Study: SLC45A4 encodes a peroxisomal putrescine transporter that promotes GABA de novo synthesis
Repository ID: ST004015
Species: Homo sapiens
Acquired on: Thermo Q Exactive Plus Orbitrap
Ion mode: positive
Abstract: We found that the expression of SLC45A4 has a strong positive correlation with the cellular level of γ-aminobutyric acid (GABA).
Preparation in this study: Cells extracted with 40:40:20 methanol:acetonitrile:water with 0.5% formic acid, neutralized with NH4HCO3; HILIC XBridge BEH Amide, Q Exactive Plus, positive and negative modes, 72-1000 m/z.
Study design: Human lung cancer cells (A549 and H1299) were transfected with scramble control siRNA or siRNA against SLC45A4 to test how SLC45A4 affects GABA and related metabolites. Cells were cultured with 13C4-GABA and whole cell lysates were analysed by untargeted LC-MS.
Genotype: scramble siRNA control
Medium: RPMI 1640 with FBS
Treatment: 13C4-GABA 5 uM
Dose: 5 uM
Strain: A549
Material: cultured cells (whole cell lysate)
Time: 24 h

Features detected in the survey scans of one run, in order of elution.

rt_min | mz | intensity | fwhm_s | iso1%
5.09 | 270.279 | 3.5e4 | 125 | -
5.09 | 322.059 | 3.3e4 | 18 | -
5.09 | 181.133 | 3.2e4 | 135 | -
5.09 | 125.076 | 3.5e4 | 14 | -
5.10 | 112.157 | 2.3e5 | 11 | -
5.10 | 169.133 | 3.8e4 | 157 | -
5.10 | 238.165 | 3.7e4 | 161 | -
5.11 | 182.117 | 5.8e4 | 238 | -
5.11 | 292.284 | 4.6e4 | 104 | -
5.12 | 262.080 | 3.7e4 | 17 | -
5.12 | 246.170 | 3.1e4 | 70 | -
5.13 | 336.310 | 5.6e4 | 34 | -
5.13 | 278.131 | 5.0e4 | 204 | -
5.13 | 185.080 | 3.1e4 | 69 | -
5.13 | 164.078 | 6.7e4 | 145 | -
5.13 | 265.955 | 6.5e4 | 57 | -
5.13 | 162.907 | 5.7e4 | 41 | -
5.13 | 199.169 | 4.1e4 | 229 | -
5.14 | 380.253 | 4.3e4 | 54 | -
5.14 | 172.133 | 4.2e4 | 236 | -
5.15 | 107.967 | 1.2e5 | 46 | -
5.18 | 244.263 | 3.2e4 | 105 | -
5.18 | 309.282 | 3.1e4 | 93 | -
5.18 | 122.096 | 4.0e4 | 237 | -
5.19 | 219.174 | 8.8e4 | 48 | -
5.23 | 246.094 | 2.7e5 | 8 | 9
5.23 | 249.169 | 3.1e4 | 91 | -
5.23 | 444.379 | 1.4e5 | 23 | 25
5.23 | 268.211 | 4.1e4 | 198 | -
5.23 | 267.171 | 3.7e4 | 193 | -
5.24 | 419.274 | 2.8e5 | 22 | -
5.24 | 322.080 | 7.2e4 | 10 | -
5.24 | 252.144 | 3.2e4 | 153 | -
5.25 | 296.242 | 5.5e4 | 36 | -
5.25 | 286.248 | 4.6e4 | 19 | -
5.26 | 200.201 | 1.6e5 | 110 | -
5.26 | 168.025 | 4.4e4 | 57 | -
5.26 | 196.118 | 3.4e4 | 181 | -
5.27 | 176.139 | 2.4e5 | 10 | 9
5.27 | 238.201 | 2.2e5 | 99 | -
5.27 | 420.278 | 6.3e4 | 24 | -
5.27 | 230.247 | 8.3e4 | 16 | -
5.27 | 401.206 | 7.8e4 | 27 | -
5.27 | 194.146 | 6.0e4 | 85 | -
5.27 | 352.305 | 4.1e4 | 224 | -
5.27 | 208.154 | 4.0e4 | 195 | -
5.27 | 373.175 | 3.4e4 | 22 | -
5.28 | 191.128 | 5.4e4 | 237 | -
5.28 | 266.196 | 3.3e4 | 80 | -
5.29 | 119.090 | 1.2e5 | 11 | -
5.29 | 165.112 | 5.2e4 | 186 | -
5.30 | 237.169 | 3.1e4 | 18 | -
5.30 | 215.125 | 9.7e4 | 58 | -
5.30 | 193.002 | 6.7e4 | 11 | -
5.30 | 124.076 | 6.0e4 | 227 | -
5.30 | 179.128 | 3.7e4 | 161 | -
5.31 | 156.138 | 1.3e5 | 12 | -
5.32 | 162.076 | 6.6e4 | 13 | -
5.32 | 144.175 | 3.7e4 | 12 | -
5.32 | 237.196 | 3.1e4 | 16 | -
5.32 | 177.134 | 5.7e4 | 5 | -
5.32 | 273.167 | 5.2e4 | 72 | -
5.34 | 445.372 | 6.1e4 | 6 | -
5.35 | 344.227 | 4.6e4 | 17 | -
5.35 | 388.253 | 4.6e4 | 13 | -
5.36 | 302.243 | 5.2e4 | 8 | -
5.39 | 166.107 | 1.0e5 | 13 | -
5.39 | 180.109 | 3.1e4 | 15 | -
5.39 | 155.154 | 3.8e4 | 218 | -
5.39 | 449.336 | 3.7e4 | 41 | -
5.40 | 158.117 | 3.3e4 | 29 | -
5.41 | 335.180 | 4.2e4 | 24 | -
5.43 | 152.100 | 4.0e4 | 234 | -
5.43 | 240.180 | 1.8e5 | 79 | -
5.43 | 114.161 | 5.7e4 | 4 | -
5.44 | 157.170 | 5.4e4 | 10 | -
5.45 | 262.981 | 2.6e5 | 33 | -
5.45 | 173.078 | 1.3e5 | 29 | -
5.45 | 247.003 | 1.0e5 | 27 | -
5.45 | 302.031 | 3.6e4 | 8 | -
5.46 | 168.123 | 2.8e5 | 239 | -
5.46 | 136.076 | 7.7e4 | 11 | -
5.46 | 309.137 | 4.6e4 | 6 | -
5.46 | 248.169 | 4.1e4 | 48 | -
5.47 | 88.087 | 3.6e4 | 5 | -
5.47 | 183.084 | 8.2e4 | 10 | -
5.47 | 280.049 | 7.0e4 | 10 | -
5.49 | 279.919 | 5.6e4 | 98 | -
5.49 | 148.039 | 3.9e4 | 14 | -
5.50 | 97.076 | 3.2e4 | 49 | -
5.51 | 196.154 | 2.4e5 | 146 | -
5.51 | 90.092 | 1.3e5 | 43 | -
5.53 | 101.071 | 1.0e5 | 40 | -
5.53 | 266.955 | 3.8e4 | 28 | -
5.55 | 98.060 | 3.1e4 | 175 | -
5.55 | 420.970 | 5.9e4 | 23 | -
5.56 | 203.995 | 7.8e4 | 75 | -
5.56 | 184.024 | 3.2e4 | 15 | -
5.57 | 184.056 | 3.2e4 | 29 | -
5.58 | 256.013 | 3.7e4 | 5 | -
5.58 | 198.989 | 1.0e5 | 30 | -
5.58 | 297.006 | 9.5e4 | 25 | -
5.58 | 404.992 | 4.7e4 | 18 | -
5.59 | 282.932 | 5.7e4 | 41 | -
5.59 | 208.024 | 4.4e4 | 20 | -
5.59 | 165.001 | 4.1e4 | 40 | -
5.59 | 315.963 | 3.4e4 | 17 | -
5.59 | 202.056 | 1.7e5 | 29 | -
5.59 | 340.996 | 9.3e4 | 21 | -
5.59 | 379.993 | 8.5e4 | 24 | -
5.59 | 265.176 | 6.6e4 | 9 | -
5.59 | 342.975 | 3.9e4 | 23 | -
5.59 | 133.076 | 3.2e4 | 38 | -
5.60 | 206.027 | 2.4e5 | 41 | -
5.60 | 322.005 | 4.9e4 | 21 | -
5.60 | 213.970 | 4.3e4 | 29 | -
5.60 | 280.979 | 4.2e4 | 23 | -
5.60 | 201.001 | 4.0e4 | 3 | -
5.60 | 254.996 | 3.9e4 | 29 | -
5.60 | 326.998 | 3.1e4 | 18 | -
5.61 | 282.030 | 3.1e4 | 12 | -
5.61 | 197.992 | 5.3e4 | 25 | -
5.61 | 237.978 | 3.1e4 | 18 | -
5.61 | 414.953 | 3.1e4 | 12 | -
5.62 | 239.018 | 1.3e5 | 26 | -
5.62 | 325.036 | 3.1e4 | 11 | -
5.62 | 142.035 | 2.4e5 | 41 | 14
5.62 | 208.990 | 1.8e5 | 41 | -
5.62 | 255.980 | 1.4e5 | 25 | -
5.62 | 322.989 | 1.1e5 | 19 | -
5.62 | 240.002 | 8.7e4 | 16 | -
5.62 | 177.007 | 8.1e4 | 33 | -
5.62 | 265.051 | 4.2e4 | 13 | -
5.63 | 338.967 | 2.4e5 | 24 | -
5.63 | 339.017 | 2.4e5 | 34 | 12
5.63 | 104.993 | 1.9e5 | 60 | -
5.63 | 281.029 | 1.8e5 | 19 | -
5.63 | 282.013 | 1.6e5 | 35 | 14
5.63 | 183.061 | 1.5e5 | 39 | -
5.63 | 182.026 | 1.2e5 | 43 | -
5.63 | 256.964 | 9.8e4 | 16 | -
5.63 | 364.016 | 7.7e4 | 16 | -
5.63 | 97.992 | 5.7e4 | 42 | -
5.63 | 455.979 | 5.6e4 | 13 | -
5.63 | 496.956 | 5.2e4 | 15 | -
5.63 | 116.986 | 4.5e4 | 31 | -
5.63 | 202.026 | 3.2e4 | 29 | -
5.64 | 323.039 | 1.8e5 | 36 | 23
5.64 | 325.019 | 7.1e4 | 16 | -
5.64 | 112.979 | 5.5e4 | 44 | -
5.64 | 480.978 | 5.1e4 | 15 | -
5.64 | 163.135 | 2.3e5 | 6 | -
5.64 | 440.002 | 7.1e4 | 13 | -
5.64 | 208.075 | 5.8e4 | 40 | -
5.64 | 358.011 | 4.8e4 | 14 | -
5.64 | 138.068 | 4.4e4 | 5 | -
5.64 | 283.008 | 4.0e4 | 19 | -
5.64 | 300.023 | 3.5e4 | 11 | -
5.64 | 240.999 | 3.2e4 | 18 | -
5.65 | 299.970 | 1.3e5 | 21 | -
5.65 | 280.953 | 1.0e5 | 26 | -
5.65 | 167.055 | 8.1e4 | 41 | -
5.67 | 162.128 | 3.5e4 | 8 | -
5.68 | 229.154 | 6.6e4 | 8 | -
5.68 | 205.993 | 3.8e4 | 69 | -
5.70 | 119.090 | 8.3e4 | 9 | -
5.71 | 101.079 | 3.6e4 | 146 | -
5.71 | 72.081 | 9.1e4 | 22 | -
5.71 | 74.061 | 7.0e4 | 50 | -
5.71 | 364.963 | 4.1e4 | 14 | -
5.73 | 245.971 | 1.9e5 | 14 | -
5.73 | 169.985 | 1.6e5 | 14 | -
5.73 | 246.094 | 8.9e4 | 5 | -
5.73 | 347.006 | 8.4e4 | 15 | -
5.73 | 144.102 | 3.5e4 | 58 | -
5.73 | 80.050 | 3.4e4 | 197 | -
5.73 | 185.049 | 3.1e4 | 12 | -
5.73 | 304.996 | 5.2e4 | 14 | -
5.74 | 332.005 | 4.2e4 | 8 | -
5.74 | 241.154 | 8.4e4 | 8 | -
5.74 | 128.071 | 3.7e4 | 46 | -
5.74 | 147.162 | 3.4e4 | 9 | -
5.74 | 324.216 | 3.2e4 | 7 | -
5.74 | 464.307 | 3.2e4 | 2 | -
5.74 | 147.121 | 3.1e4 | 6 | -
5.75 | 314.032 | 1.2e5 | 9 | -
5.75 | 398.032 | 8.4e4 | 7 | -
5.75 | 247.025 | 5.7e4 | 11 | -
5.75 | 294.987 | 5.2e4 | 9 | -
5.75 | 248.017 | 4.6e4 | 12 | -
5.75 | 231.254 | 3.7e4 | 9 | -
5.75 | 349.003 | 3.6e4 | 10 | -
5.76 | 286.998 | 1.0e5 | 15 | -
5.76 | 199.164 | 6.4e4 | 4 | -
5.76 | 403.960 | 5.2e4 | 15 | -
5.76 | 427.977 | 4.7e4 | 12 | -
5.76 | 412.000 | 4.6e4 | 9 | -
5.76 | 273.005 | 3.4e4 | 8 | -
5.76 | 413.997 | 2.2e5 | 7 | -
5.76 | 288.983 | 1.1e5 | 9 | -
